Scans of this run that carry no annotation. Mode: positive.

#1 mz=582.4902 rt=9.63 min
mass/charge	RelativeIntensity
80.9468	2
95.0835	5
98.9164	1
104.0714	1
107.0913	1
109.0998	1
116.0764	1
130.0874	1
142.0865	2
149.1364	2
161.1373	2
164.9215	4
167.9284	1
168.1362	1
175.1495	2
176.1491	1
184.1355	1
210.1587	1
210.9250	2
231.2078	2
254.0550	1
260.2358	2
262.9728	1
274.9194	1
304.2770	1
334.2742	17
334.3152	2
335.2820	5
354.3508	1
364.2880	2
390.2964	1
445.2878	1
557.9991	1
563.4217	1
579.2764	1
582.4872	100

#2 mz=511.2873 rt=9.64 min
mass/charge	RelativeIntensity
79.0553	9
142.9386	100
144.9358	10
158.9672	10
160.9509	9
176.0515	15
216.9427	10
268.9794	7
282.2780	9
312.1574	7
342.2119	8
342.7738	6
376.9572	10
389.2142	8
398.8403	7
449.8961	9
463.8000	11
465.7804	8
468.9805	8
469.3766	7
470.3808	5
509.4991	10

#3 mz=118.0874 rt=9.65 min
mass/charge	RelativeIntensity
117.0674	38
118.0852	100

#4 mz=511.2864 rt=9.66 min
mass/charge	RelativeIntensity
142.9388	100
144.9372	9
160.9492	27
185.9486	10
239.1172	7
310.9153	7
332.9764	12
337.1530	8
343.0210	4
370.8139	8
371.1562	7
442.7499	5
462.9978	9
463.7861	8
465.7817	8
469.3848	7
509.5240	9
511.2808	22

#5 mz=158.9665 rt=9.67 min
mass/charge	RelativeIntensity
90.9773	100

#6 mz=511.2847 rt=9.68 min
mass/charge	RelativeIntensity
142.9395	100
144.9390	6
160.9528	13
172.9808	6
218.9288	6
253.2632	7
254.2526	6
255.2469	6
281.2956	6
283.2816	5
341.1097	6
376.8730	6
465.9131	5
469.3825	8
495.3056	4
508.5517	7
509.2541	9
509.5039	12
511.2912	20

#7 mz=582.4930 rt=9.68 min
mass/charge	RelativeIntensity
107.0881	19
117.0893	20
152.0731	12
164.9185	33
166.9459	7
175.1283	21
182.9664	7
210.9327	16
248.8645	19
251.1307	12
283.2628	31
319.2807	21
334.2821	19
335.2690	11
337.2796	24
343.8659	14
354.8371	14
364.2837	9
416.9285	12
428.8574	15
502.3859	16
538.9862	17
580.2698	23
580.5558	10
582.4902	100

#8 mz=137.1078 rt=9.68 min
mass/charge	RelativeIntensity
136.0794	32
137.0703	46
137.1084	100

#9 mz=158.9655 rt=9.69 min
mass/charge	RelativeIntensity
90.9753	100
158.9629	23

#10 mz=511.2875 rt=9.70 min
mass/charge	RelativeIntensity
142.9382	100
144.9381	5
154.9749	6
160.9487	14
162.9530	4
229.0060	4
252.1863	4
254.2499	14
282.2921	6
343.0797	5
509.5050	13
511.2803	17

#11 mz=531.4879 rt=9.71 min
mass/charge	RelativeIntensity
131.0016	21
135.0008	33
142.9408	100
144.9326	28
158.9153	27
160.9464	24
190.9039	32
226.9535	38
228.8785	22
259.0911	22
272.0483	23
294.9345	31
318.7874	17
335.1742	23
362.9298	11
414.1089	24
416.1096	6
505.6978	20
510.9545	12
511.2753	82
511.3243	51
512.2737	15
512.3074	18
513.2817	16
514.2883	24
529.2938	72

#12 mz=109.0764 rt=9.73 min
mass/charge	RelativeIntensity
108.0891	16
109.0761	100

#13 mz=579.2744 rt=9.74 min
mass/charge	RelativeIntensity
117.0667	7
164.9204	100
164.9599	16
166.9301	9
184.1299	8
210.9281	70
227.0401	9
255.1824	12
373.2331	12
459.1317	13
509.0197	6
511.2845	7
540.3984	7
576.4805	8
577.5170	7

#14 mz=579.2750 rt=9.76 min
mass/charge	RelativeIntensity
82.9451	5
140.0636	7
142.9385	11
162.0388	5
164.9200	100
182.9193	4
210.9209	11
230.9520	5
326.9183	6
334.2813	5
349.0239	5

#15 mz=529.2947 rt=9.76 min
mass/charge	RelativeIntensity
90.9733	8
142.9408	100
158.9124	18
158.9655	8
184.8832	12
190.9054	17
192.1122	12
200.9525	11
207.2074	13
226.9593	11
274.8899	9
294.2442	16
305.1640	7
306.1624	8
362.9236	5
382.8115	9
401.2218	14
409.3573	9
487.3659	11
511.2814	71
512.2769	12
513.2877	9
513.5156	11
522.2463	12
526.3939	18
527.0385	13
527.4120	6

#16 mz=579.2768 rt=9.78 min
mass/charge	RelativeIntensity
95.0849	8
112.0336	7
137.1295	7
142.9377	11
157.1318	8
160.9580	7
164.9195	100
164.9582	5
166.9172	10
182.9324	8
277.2972	7
288.0686	5
303.0829	10
316.9517	5
319.2144	6
320.8636	7
338.1177	9
381.1701	7
404.9877	5
414.9791	7
426.1572	7
440.9543	5
513.3057	8
529.2772	9
538.9669	8
553.6735	6
576.4240	4
577.5074	4
579.2706	15

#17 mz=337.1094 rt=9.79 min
mass/charge	RelativeIntensity
137.0565	84
151.0967	86
294.0031	24
309.1438	53
314.1794	67
319.2912	100
335.1724	77

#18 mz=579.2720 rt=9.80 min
mass/charge	RelativeIntensity
101.0680	5
142.9362	8
164.9208	100
175.0434	6
190.9014	4
200.9442	5
210.9232	26
212.9322	7
229.0245	4
383.3530	6
399.9545	6
444.7331	4
511.2872	4
548.8308	5
563.4881	5
576.8789	4
576.9650	5
579.2763	12

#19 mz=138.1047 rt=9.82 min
mass/charge	RelativeIntensity
111.1033	100
121.0759	98

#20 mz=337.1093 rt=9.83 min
mass/charge	RelativeIntensity
139.0777	15
158.9666	9
189.0028	6
291.1550	7
296.1442	14
335.1706	14
335.2335	2
337.1072	100

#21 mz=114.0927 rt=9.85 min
mass/charge	RelativeIntensity
81.0569	24
114.0938	100

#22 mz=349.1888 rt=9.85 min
mass/charge	RelativeIntensity
223.1080	100
294.1348	44
308.9446	36
333.1956	66
335.2136	61

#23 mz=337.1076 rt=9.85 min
mass/charge	RelativeIntensity
101.0714	13
133.0012	23
184.8939	19
200.9529	8
337.1076	100

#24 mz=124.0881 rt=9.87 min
mass/charge	RelativeIntensity
82.9463	1
124.0872	100

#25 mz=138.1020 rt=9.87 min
mass/charge	RelativeIntensity
122.0704	18
124.0908	10
138.1007	100

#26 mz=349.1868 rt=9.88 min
mass/charge	RelativeIntensity
284.8349	10
313.0974	4
334.3060	6
347.2119	3
347.3398	4
349.1870	100

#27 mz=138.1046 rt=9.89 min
mass/charge	RelativeIntensity
84.0666	16
121.0799	14
138.1014	100

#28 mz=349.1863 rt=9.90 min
mass/charge	RelativeIntensity
80.9439	11
156.8910	3
193.1209	10
232.1052	8
347.1663	5
347.2574	11
349.1874	100

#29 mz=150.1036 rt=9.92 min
mass/charge	RelativeIntensity
80.9502	44
82.9432	15
108.0792	19
110.0867	33
119.0590	22
123.0885	23
132.9622	8
134.0710	13
135.1026	21
140.0481	5
150.1060	100

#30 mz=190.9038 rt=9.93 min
mass/charge	RelativeIntensity
148.1098	86
149.9330	54
175.0902	100

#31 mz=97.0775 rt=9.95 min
mass/charge	RelativeIntensity
96.3531	4
97.0761	100
97.1035	3

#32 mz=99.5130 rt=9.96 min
mass/charge	RelativeIntensity
74.9402	15
76.9310	10
78.9956	11
79.0158	13
81.0015	9
87.0043	23
88.0045	49
88.0239	38
89.0042	30
97.0112	100
97.0275	82
98.0094	9

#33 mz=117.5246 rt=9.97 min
mass/charge	RelativeIntensity
100.0246	92
109.0216	61
114.9587	100

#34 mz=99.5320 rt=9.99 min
mass/charge	RelativeIntensity
79.0176	50
82.0123	6
83.9338	4
87.0032	40
87.9439	4
88.0239	100
91.0278	15
96.0117	20
97.0117	14
97.0290	82

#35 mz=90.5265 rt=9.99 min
mass/charge	RelativeIntensity
79.0178	53
81.0120	9
87.9066	11
88.0235	100
89.0203	23

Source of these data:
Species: Homo sapiens
Acquired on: maXis
Sample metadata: extract: ethanol-water 1:1; material: facial skin swab; clinical group: healthy; method: C18 reverse phase, ESI positive, maXis
Dataset: Shiseido skin samples
MassIVE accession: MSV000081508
